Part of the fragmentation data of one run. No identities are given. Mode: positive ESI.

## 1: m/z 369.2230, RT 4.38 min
m/z,Intensity
93.075,2.7
95.035,2.6
97.044,3.7
131.077,2.5
165.048,2.8
189.093,2.7
195.102,3.1
205.111,2.6
209.109,4.8
221.115,4.1
251.122,3.4
260.096,3.3
267.198,2.8
270.075,3.8
273.112,2.9
277.213,3.0
281.087,4.4
281.139,47.7
282.141,6.8
291.198,3.4
293.103,3.1
293.208,3.2
295.140,3.1
323.188,4.1
331.191,2.7
335.221,5.4
335.262,3.5
349.186,2.9
351.229,5.6
352.252,3.7
353.235,2.8
353.272,4.3
367.136,5.0
367.209,25.2
367.289,3.1
369.221,100.0

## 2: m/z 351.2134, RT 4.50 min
m/z,Intensity
82.072,2.8
85.068,2.4
99.066,2.2
123.057,2.2
155.108,2.8
157.058,2.6
161.132,2.8
169.123,3.1
176.057,3.1
177.118,2.2
180.102,3.1
183.104,2.6
193.099,2.9
195.102,2.3
197.118,3.0
207.126,2.4
211.069,2.5
227.089,3.3
237.106,3.3
241.126,2.3
251.148,4.0
252.110,2.5
263.172,2.8
265.069,2.6
287.148,2.5
289.219,2.6
292.207,2.5
296.186,3.2
305.129,2.7
314.169,2.6
318.198,2.8
333.191,4.6
333.220,4.0
349.162,3.8
349.202,32.3
351.212,100.0

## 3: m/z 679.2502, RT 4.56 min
m/z,Intensity
81.039,2.5
90.027,2.2
248.207,2.8
263.131,4.1
279.122,3.3
281.146,2.2
294.122,2.0
312.212,2.2
321.187,2.1
335.180,4.1
335.222,3.7
336.223,2.3
337.104,76.1
338.105,13.6
339.098,3.4
339.202,2.2
349.207,3.3
350.206,2.1
351.209,10.8
353.168,2.4
353.206,3.3
353.234,4.7
363.199,3.4
365.053,6.2
365.135,100.0
365.188,27.8
366.139,26.0
366.192,4.6
367.122,4.1
367.176,3.0
367.211,7.7
368.200,3.3
381.186,3.7
383.182,2.4
677.401,2.5
679.249,2.1

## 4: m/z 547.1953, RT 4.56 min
m/z,Intensity
88.116,4.1
122.100,4.2
163.110,4.4
165.074,3.5
175.098,4.2
176.132,3.2
211.098,4.6
211.151,3.5
214.105,3.7
227.113,3.2
229.166,3.7
233.078,11.2
234.091,7.8
237.146,3.3
252.129,5.6
257.073,6.2
261.080,4.4
261.113,9.5
261.147,3.8
283.090,3.6
295.158,5.3
309.207,5.4
335.176,4.4
336.175,3.0
337.105,100.0
338.100,19.7
349.171,3.7
355.177,3.5
364.231,3.5
366.250,3.0
378.243,3.0
384.260,3.7
518.314,3.5
527.324,3.9
531.314,4.5
545.312,6.9

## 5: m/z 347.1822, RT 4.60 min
m/z,Intensity
95.086,2.1
106.042,1.9
109.102,2.7
111.079,2.7
121.027,4.1
133.098,2.2
144.953,2.1
147.110,2.7
149.058,6.1
153.086,2.1
154.994,2.0
161.132,2.4
163.040,2.4
165.052,9.2
165.131,2.6
166.047,2.9
187.105,1.9
189.076,2.2
223.096,2.3
224.135,3.0
231.181,2.1
237.126,2.4
247.119,2.2
261.141,2.9
274.200,2.2
277.218,3.2
282.177,2.1
289.166,2.6
292.195,2.0
293.154,3.7
303.142,3.4
313.187,2.1
329.147,1.9
329.196,2.4
331.191,3.9
347.181,100.0

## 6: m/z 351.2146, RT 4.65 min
m/z,Intensity
93.062,5.7
99.046,7.0
111.028,5.1
119.088,8.1
157.102,5.1
165.133,4.8
165.152,4.3
173.102,5.7
177.123,6.0
179.137,6.9
189.070,4.5
195.084,5.8
215.107,4.3
223.061,4.8
223.090,5.4
224.095,4.8
235.139,4.5
255.142,4.3
259.205,6.5
262.163,5.7
275.196,4.9
277.112,4.6
279.224,5.1
289.216,6.7
297.195,4.3
301.229,5.1
315.200,6.7
317.218,6.1
320.184,6.0
332.963,4.9
333.206,9.8
334.202,11.9
335.216,6.0
349.203,90.2
349.294,4.3
351.212,100.0

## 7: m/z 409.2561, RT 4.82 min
m/z,Intensity
84.085,7.6
109.069,5.3
118.088,9.0
121.043,9.8
133.105,8.2
139.044,5.5
149.100,5.4
161.047,5.7
163.148,7.6
183.178,6.8
189.075,5.9
204.018,6.0
213.131,7.1
229.048,5.5
247.156,7.5
249.144,6.7
251.025,6.3
255.073,5.7
257.130,6.1
261.183,5.2
262.127,5.5
271.044,5.3
280.187,6.2
283.079,6.2
287.193,6.3
293.121,7.9
295.221,5.4
306.210,8.2
317.208,14.1
322.157,6.5
333.121,5.7
367.170,6.4
374.197,5.4
394.102,5.5
407.245,18.9
409.256,100.0

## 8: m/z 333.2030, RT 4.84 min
m/z,Intensity
91.055,2.7
105.043,3.2
107.090,3.5
108.095,2.2
137.077,2.7
145.100,2.1
147.018,1.7
149.060,30.7
150.056,3.3
151.099,1.7
159.097,1.9
165.076,1.8
173.109,1.9
174.123,1.9
183.112,1.9
189.042,1.6
218.997,1.9
219.031,2.3
219.061,2.5
220.170,2.5
221.122,1.8
229.196,2.0
235.133,1.7
241.193,1.9
277.213,1.8
279.237,3.7
283.111,2.3
295.235,2.1
296.150,1.7
297.242,2.6
314.255,1.9
315.200,3.4
317.220,2.8
321.070,1.9
331.190,4.8
333.202,100.0

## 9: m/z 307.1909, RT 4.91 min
m/z,Intensity
85.067,30.3
91.039,35.1
91.058,31.3
95.049,53.5
121.063,28.6
123.048,33.5
129.039,34.6
137.095,51.9
149.096,36.8
155.088,32.4
159.102,33.0
168.091,34.1
169.127,28.6
175.123,37.3
177.132,30.3
179.131,50.8
187.148,41.6
193.123,54.0
205.162,36.8
213.110,32.4
216.145,30.8
227.162,31.9
231.062,34.1
232.889,29.2
233.160,56.7
238.987,35.7
261.165,33.0
262.153,29.2
263.206,50.8
273.184,32.4
279.200,38.4
289.182,82.7
290.173,36.8
291.184,86.5
305.175,100.0
305.253,40.6

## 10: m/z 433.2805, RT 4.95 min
m/z,Intensity
79.049,3.6
124.093,3.5
125.100,3.1
137.045,45.8
138.045,4.8
143.110,4.9
151.090,4.1
187.036,3.3
189.096,3.6
191.090,3.3
205.066,3.4
225.124,3.3
229.146,5.5
233.080,5.1
237.101,4.2
250.152,3.2
261.225,4.7
275.209,3.6
279.122,3.1
286.172,3.3
287.033,3.3
293.247,3.1
317.868,3.2
336.176,4.5
342.227,2.9
367.194,3.2
385.190,4.2
397.202,4.1
400.218,2.9
407.280,3.1
415.273,20.3
416.242,4.8
416.275,11.2
431.209,5.4
431.239,7.5
433.281,100.0

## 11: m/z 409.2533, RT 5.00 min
m/z,Intensity
95.090,4.8
97.070,4.7
102.058,4.9
107.090,4.1
111.116,5.3
130.007,4.0
130.071,4.9
135.116,3.8
139.071,4.1
149.054,3.5
159.106,3.7
166.087,6.5
177.037,5.4
196.098,4.8
215.104,3.5
219.140,3.9
221.121,3.9
242.116,6.1
250.171,5.2
279.247,5.4
287.053,4.9
293.134,4.6
293.205,6.4
294.201,5.2
317.191,4.3
321.169,10.2
339.228,3.7
376.310,5.7
377.220,4.9
383.249,3.7
387.192,3.9
391.247,5.6
392.286,4.5
407.199,12.9
407.240,19.2
409.254,100.0

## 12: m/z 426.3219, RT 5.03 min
m/z,Intensity
91.064,19.2
99.083,20.5
101.064,17.1
105.071,21.8
119.085,21.5
132.102,100.0
133.108,24.4
148.060,17.6
163.110,23.8
163.152,16.8
169.096,19.4
175.125,27.2
181.115,17.6
189.113,35.2
227.098,17.6
232.202,19.7
240.237,31.1
249.230,22.5
253.129,29.5
257.063,18.1
259.197,21.0
264.208,19.2
274.178,16.8
277.218,68.1
283.190,17.4
295.157,21.5
295.225,39.1
310.261,23.3
310.282,45.1
365.239,19.4
382.314,19.9
407.222,27.5
408.260,28.0
408.284,18.7
424.254,26.4
426.321,19.9

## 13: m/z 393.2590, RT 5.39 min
m/z,Intensity
93.074,9.1
95.092,9.1
102.061,12.8
109.071,10.4
132.087,8.4
135.114,12.8
140.065,9.9
143.103,8.0
149.061,9.4
165.027,7.2
165.089,7.4
174.096,9.3
179.061,8.9
180.181,8.4
191.109,7.5
201.100,9.8
206.117,7.2
215.150,10.1
222.127,10.1
232.171,7.5
233.070,8.3
236.165,7.5
239.083,8.2
244.132,10.5
255.021,7.8
271.086,9.7
277.216,14.6
302.221,7.5
315.220,7.6
358.188,7.4
369.150,7.5
370.064,9.0
371.178,7.6
377.311,8.4
391.216,13.1
393.260,100.0

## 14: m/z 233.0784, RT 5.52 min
m/z,Intensity
137.128,2.2
147.115,2.1
158.007,3.3
160.118,0.7
173.153,1.6
185.048,1.9
189.162,0.9
203.061,1.6
207.183,1.8
209.091,2.8
217.018,2.6
217.184,1.4
233.079,100.0

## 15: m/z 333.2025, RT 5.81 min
m/z,Intensity
87.030,5.1
105.037,16.8
138.124,6.4
147.121,5.8
149.059,100.0
149.140,4.8
150.066,7.9
151.092,6.1
155.038,4.3
155.090,6.7
163.076,6.3
179.063,4.5
179.156,4.8
181.121,5.3
193.058,4.6
199.151,6.5
214.986,5.0
215.025,4.6
218.177,6.1
219.128,5.0
247.133,7.7
252.204,5.3
261.255,4.3
281.251,4.3
282.242,4.8
295.210,4.9
295.239,4.3
313.193,4.4
313.220,14.2
315.120,13.2
315.207,4.8
316.122,6.2
317.216,9.6
329.203,4.4
331.188,28.0
333.202,60.1

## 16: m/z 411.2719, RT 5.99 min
m/z,Intensity
109.099,1.9
169.049,3.1
269.134,2.2
281.135,94.8
282.139,11.3
393.290,2.1
393.318,2.0
411.270,100.0

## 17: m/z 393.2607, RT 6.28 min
m/z,Intensity
135.080,7.2
151.085,7.6
153.018,7.6
167.072,7.2
191.152,8.8
209.084,7.9
221.191,7.2
225.166,13.3
229.158,8.1
232.175,7.9
238.064,7.6
239.083,8.7
239.118,20.6
247.116,7.5
248.124,8.1
251.163,8.0
252.171,7.7
253.138,30.8
254.158,10.6
261.202,8.7
275.245,8.4
279.151,7.7
284.137,9.2
285.225,7.9
293.179,7.9
305.175,42.4
333.256,8.1
335.179,7.2
340.147,8.3
352.264,8.7
373.286,7.9
375.242,40.4
376.254,18.6
391.242,31.7
391.292,7.2
393.262,100.0

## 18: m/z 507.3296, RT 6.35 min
m/z,Intensity
123.078,8.5
133.095,3.4
143.114,2.8
144.115,3.2
147.071,3.0
149.062,4.4
175.113,6.3
178.123,3.0
181.164,3.1
195.099,8.2
207.101,16.3
209.114,2.5
211.095,24.4
212.085,3.1
228.230,2.5
247.132,3.3
275.197,4.4
297.228,3.2
309.211,4.1
317.210,19.9
318.219,3.5
319.221,4.2
335.238,2.5
335.262,2.5
337.187,2.6
350.217,3.8
409.221,3.0
444.309,3.2
461.328,17.9
462.323,4.7
489.279,3.0
489.307,2.9
505.150,2.8
505.263,23.8
505.315,100.0
507.330,24.2

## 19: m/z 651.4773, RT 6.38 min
m/z,Intensity
133.094,2.0
207.100,28.4
208.094,2.0
213.138,2.8
247.075,3.3
277.217,4.4
297.243,4.8
319.214,2.7
320.220,2.1
335.191,2.7
335.225,3.7
335.260,2.1
337.028,2.5
337.102,46.9
337.234,100.0
338.105,11.3
338.237,17.1
339.107,3.1
339.238,2.5
339.284,2.3
351.167,2.9
353.130,2.1
353.202,7.7
353.262,3.4
354.202,2.2
365.147,3.2
371.210,5.1
507.310,3.7
649.444,6.2

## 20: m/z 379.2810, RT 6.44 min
m/z,Intensity
145.133,0.6
148.064,0.7
158.084,0.5
173.090,0.6
181.083,0.5
211.136,0.5
235.205,0.6
277.218,0.8
361.275,0.6
363.297,0.8
377.253,2.7
377.309,0.5
379.280,100.0

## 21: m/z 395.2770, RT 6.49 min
m/z,Intensity
97.025,2.6
124.945,1.3
125.099,2.4
140.049,1.7
153.054,4.9
154.126,1.3
167.062,1.4
167.072,1.8
167.144,1.6
180.048,1.4
185.108,1.4
195.110,2.5
209.121,3.9
210.121,4.1
210.148,1.6
213.149,1.4
225.111,9.4
236.246,1.6
239.122,4.6
267.160,3.7
271.154,2.9
278.176,1.4
279.155,24.2
280.157,4.9
292.171,2.4
293.175,10.4
294.177,2.2
305.164,1.5
307.181,2.3
350.347,1.4
357.223,1.6
377.218,1.7
377.262,4.0
377.315,2.2
393.285,4.1
395.275,100.0

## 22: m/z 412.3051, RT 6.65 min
m/z,Intensity
84.042,4.7
89.064,4.7
97.108,11.0
102.057,39.2
103.059,5.2
109.103,5.4
116.074,6.0
119.082,4.7
127.121,5.3
130.051,100.0
131.057,5.7
132.986,5.5
133.083,5.9
133.101,4.7
134.088,5.4
148.017,6.8
148.059,84.8
149.050,6.2
171.037,4.6
193.128,5.9
203.123,6.1
226.171,4.9
231.084,5.7
237.160,7.0
243.155,4.9
265.252,22.1
269.193,5.8
271.141,5.0
277.217,6.1
284.217,5.5
304.996,5.7
355.225,6.1
366.306,13.5
393.292,11.8
395.282,9.7
412.300,92.2

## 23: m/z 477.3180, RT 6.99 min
m/z,Intensity
89.062,7.2
123.084,5.6
163.074,4.9
165.085,6.0
167.069,13.2
169.013,9.8
181.084,5.2
183.056,6.4
183.100,14.6
187.029,5.9
195.099,6.5
197.071,8.2
215.019,8.6
247.119,5.1
261.109,7.0
261.145,22.4
271.082,11.7
283.173,5.8
299.153,7.3
317.215,13.3
319.189,4.7
319.229,7.8
325.199,8.5
335.169,11.0
335.220,65.6
336.223,16.2
337.216,5.4
351.173,4.9
365.108,7.0
365.189,5.3
401.219,5.1
459.323,6.1
475.266,9.7
475.307,10.6
475.343,13.8
477.320,100.0

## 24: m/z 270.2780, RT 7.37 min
m/z,Intensity
81.869,3.9
95.088,19.8
97.105,10.1
211.203,19.4
238.109,10.8
247.162,7.5
251.149,20.3
268.161,5.0
270.279,100.0

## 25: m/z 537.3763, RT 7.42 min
m/z,Intensity
137.102,27.3
140.045,36.9
151.148,20.9
163.079,28.4
173.117,19.3
181.101,20.4
183.097,23.7
193.124,25.9
195.126,18.5
207.181,22.6
211.130,19.3
225.133,35.2
239.122,45.5
241.063,20.1
265.139,70.8
279.160,70.5
280.154,26.7
281.130,25.6
292.156,27.8
298.127,20.1
311.264,24.8
323.224,19.3
325.203,23.1
335.205,22.0
353.265,19.8
377.258,55.9
379.143,19.3
383.241,100.0
384.240,43.0
389.236,19.8
410.246,19.0
411.349,19.3
520.329,24.2
534.361,25.3
535.283,21.5
535.374,73.3

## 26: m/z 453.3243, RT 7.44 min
m/z,Intensity
93.064,23.9
95.080,61.0
97.068,22.1
97.100,47.4
123.121,19.5
124.052,19.1
143.119,39.7
163.117,19.1
166.138,23.2
173.118,46.7
179.146,18.8
181.041,18.8
183.102,21.3
190.042,20.2
191.105,22.8
209.123,25.4
219.175,19.5
229.150,34.2
263.132,18.8
265.219,18.8
269.243,20.6
279.227,30.9
289.145,25.4
294.170,20.2
295.223,53.7
297.219,19.5
309.238,27.2
319.205,19.8
366.271,21.0
416.318,19.1
417.345,19.1
435.342,22.4
436.291,18.8
437.367,37.9
451.186,32.3
451.308,100.0

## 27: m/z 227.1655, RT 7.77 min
m/z,Intensity
93.072,45.3
109.100,18.0
112.019,42.2
123.077,84.3
123.153,8.6
124.076,53.9
125.094,50.8
125.128,64.8
127.100,100.0
128.119,46.1
135.082,25.0
147.123,64.8
151.115,62.5
152.107,15.6
167.144,47.7
168.137,35.2
171.093,14.1
191.158,45.3
209.060,41.4
209.127,28.9
209.149,47.7
210.153,73.4
211.125,43.0

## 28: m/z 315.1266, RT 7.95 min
m/z,Intensity
97.089,19.6
105.037,30.1
121.087,16.7
129.085,16.4
137.132,19.9
149.059,100.0
150.065,14.3
151.150,16.7
214.964,5.7
219.204,13.7
227.192,5.4
238.184,10.1
239.169,14.9
239.234,50.3
240.231,11.3
244.242,13.4
279.158,11.3
280.235,15.2
297.269,36.9
298.283,8.9
313.229,14.0
313.328,52.4

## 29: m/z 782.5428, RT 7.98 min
m/z,Intensity
98.070,2.5
117.060,2.5
137.032,2.4
138.048,2.6
149.141,2.7
157.101,2.5
165.163,2.1
184.074,100.0
185.076,5.3
186.087,4.6
209.156,2.1
229.188,2.8
277.188,2.6
282.138,2.3
301.230,2.1
303.183,3.1
317.209,2.2
321.239,2.5
339.293,2.1
340.292,3.3
365.109,2.9
383.342,4.4
384.332,2.8
401.349,4.1
423.212,2.2
438.291,2.0
445.230,3.9
445.292,2.9
529.362,2.8
562.158,2.1
746.478,2.4
764.524,2.6
779.507,3.5
780.394,2.1
780.530,2.1
780.596,3.2

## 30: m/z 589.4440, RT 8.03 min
m/z,Intensity
95.081,10.2
99.084,10.5
119.086,13.6
138.128,11.2
150.054,13.4
161.105,10.2
163.115,12.0
165.111,10.4
175.101,10.4
178.022,12.1
179.142,10.0
180.136,11.2
226.164,10.7
228.164,12.7
233.231,10.4
237.003,11.6
277.204,17.3
289.170,24.6
291.183,10.4
295.219,20.0
298.143,14.8
311.224,10.4
317.281,12.7
335.213,18.0
338.234,11.4
365.135,11.2
414.354,11.1
469.306,10.7
471.360,10.9
477.404,12.0
533.447,13.6
569.423,12.1
586.402,10.2
587.332,10.4
587.424,11.6
589.443,100.0

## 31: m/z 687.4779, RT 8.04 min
m/z,Intensity
117.082,14.1
209.158,10.6
218.985,10.2
242.175,11.2
247.139,12.4
249.152,12.2
261.112,13.1
261.281,13.1
266.237,11.2
305.163,12.0
310.253,11.0
321.128,17.6
333.207,10.8
334.193,17.8
337.106,14.7
342.293,12.2
349.183,10.4
357.170,10.4
369.079,11.0
383.370,10.2
392.262,10.8
401.230,12.7
425.152,10.2
481.211,12.5
501.301,11.0
559.282,12.2
597.320,12.5
607.463,10.4
631.497,12.4
632.434,11.0
642.358,14.3
667.619,10.2
669.514,11.4
671.455,12.7
685.436,47.9
687.487,100.0

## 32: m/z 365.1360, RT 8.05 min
m/z,Intensity
117.077,1.5
146.095,1.4
157.097,1.8
169.058,0.7
173.095,0.6
173.135,0.9
179.123,1.1
181.101,0.7
189.089,1.3
190.110,0.6
193.086,0.9
205.193,0.9
207.117,0.7
208.167,0.8
219.202,0.9
243.217,0.8
247.248,0.6
255.197,1.9
272.166,0.8
277.233,0.7
311.232,0.7
334.302,1.1
349.215,0.7
360.716,0.5
361.680,0.8
362.028,0.7
363.145,0.7
363.199,1.1
363.287,12.9
365.135,100.0

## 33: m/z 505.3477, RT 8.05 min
m/z,Intensity
93.072,2.4
117.067,2.1
147.045,3.9
159.119,2.5
163.111,2.8
175.149,2.9
191.080,2.4
199.150,2.3
210.144,2.5
214.111,2.0
214.154,2.3
217.161,2.8
222.154,2.0
229.184,4.9
259.192,2.3
261.217,2.1
262.229,2.1
287.225,2.1
295.224,4.2
296.211,2.4
303.209,2.4
335.260,3.4
351.258,3.0
361.180,5.4
361.272,100.0
362.210,3.0
362.269,19.8
363.268,2.5
391.296,2.1
397.292,2.6
433.361,2.4
444.367,2.4
450.406,2.2
465.335,2.7
489.417,3.2
503.354,5.1

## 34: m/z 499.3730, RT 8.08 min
m/z,Intensity
87.043,10.9
163.112,9.9
173.125,10.7
179.077,9.5
211.141,8.2
242.134,8.7
243.114,10.7
243.222,7.7
247.247,11.1
279.245,8.0
285.247,8.9
289.279,8.5
290.281,9.0
307.229,10.4
312.250,8.4
320.202,13.2
330.379,8.2
339.301,13.4
340.290,8.5
394.220,10.4
397.384,8.2
417.290,10.2
429.265,9.9
444.304,8.2
454.309,11.2
459.264,10.1
459.316,83.3
460.313,15.2
479.342,8.4
481.324,10.9
484.271,9.2
494.799,11.2
496.348,8.5
497.327,12.9
497.361,39.2
499.374,100.0

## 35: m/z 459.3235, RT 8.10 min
m/z,Intensity
156.100,1.4
156.205,2.4
175.157,4.5
191.112,6.6
201.164,7.1
231.120,3.9
233.125,6.2
233.148,8.1
261.179,8.1
301.223,4.9
303.223,6.2
317.224,4.2
319.288,2.4
325.253,2.7
331.236,3.2
341.293,3.9
351.297,2.0
353.278,5.3
367.332,5.4
402.457,3.8
426.376,9.5
439.318,4.8
440.309,4.2
440.352,5.6
441.375,7.2
443.385,6.3
445.355,3.8
456.372,5.4
457.319,4.7
459.326,100.0

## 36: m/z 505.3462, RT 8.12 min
m/z,Intensity
121.091,14.0
139.114,6.9
151.082,11.5
163.115,8.0
171.109,6.3
179.146,8.1
195.121,8.8
199.119,6.0
203.167,9.8
209.115,11.2
211.158,13.0
213.150,13.0
219.165,6.2
221.133,5.6
222.153,5.9
264.194,6.9
277.212,7.4
288.191,8.0
291.195,6.9
293.281,6.7
301.180,8.3
309.247,6.9
315.245,5.9
331.262,5.5
331.285,9.0
351.283,6.6
359.223,5.7
361.264,8.4
401.351,5.6
442.348,7.6
447.307,5.7
463.363,6.7
470.400,8.0
503.055,6.2
503.340,16.4
505.351,100.0

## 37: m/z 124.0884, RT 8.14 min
m/z,Intensity
115.965,11.9
124.089,100.0

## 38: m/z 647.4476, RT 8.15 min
m/z,Intensity
135.082,29.0
155.075,16.4
167.137,15.3
169.215,15.1
185.125,14.7
207.099,36.4
233.154,15.5
249.145,50.5
257.156,16.6
275.211,20.4
277.214,51.7
291.132,18.4
291.193,100.0
292.197,54.4
333.202,17.0
335.195,36.6
337.043,15.5
337.107,17.6
339.294,25.6
351.209,37.4
351.252,31.5
352.214,16.6
365.219,20.3
383.173,16.6
425.341,15.8
493.379,17.4
545.355,24.3
627.464,41.7
629.454,21.3
629.529,21.1
630.457,22.7
631.477,26.2
633.504,27.2
644.445,25.2
644.477,18.4
645.460,77.9

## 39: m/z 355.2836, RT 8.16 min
m/z,Intensity
113.081,61.3
128.089,34.9
152.043,17.9
213.162,34.0
231.213,54.7
255.087,63.2
273.090,24.5
277.228,44.3
311.307,33.0
313.072,48.1
313.301,53.8
314.293,60.3
331.209,18.9
331.317,100.0
353.137,36.8
353.202,26.4

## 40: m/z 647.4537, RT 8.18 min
m/z,Intensity
175.150,13.4
208.108,61.0
249.147,25.6
277.215,35.5
279.251,12.7
281.132,13.9
291.160,22.7
291.196,72.3
292.142,13.9
292.198,19.5
293.214,13.7
295.224,14.8
317.207,14.2
319.220,16.0
333.183,20.6
335.180,18.5
335.219,14.2
337.104,16.1
339.269,15.3
339.293,31.0
349.207,15.6
351.221,57.8
353.276,26.9
368.297,13.2
382.185,14.5
493.315,14.4
550.411,16.3
627.433,14.7
629.461,38.7
631.509,21.4
632.492,13.4
644.430,14.0
645.319,14.4
645.355,15.6
645.441,59.2
647.453,100.0

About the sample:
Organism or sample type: Homo sapiens
Acquired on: maXis
Sample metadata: treatment: decomposition of donor body outdoors; method: reverse phase C18, positive ESI, maXis II; clinical group: deceased; material: skin swab; extract: 80% methanol
Study: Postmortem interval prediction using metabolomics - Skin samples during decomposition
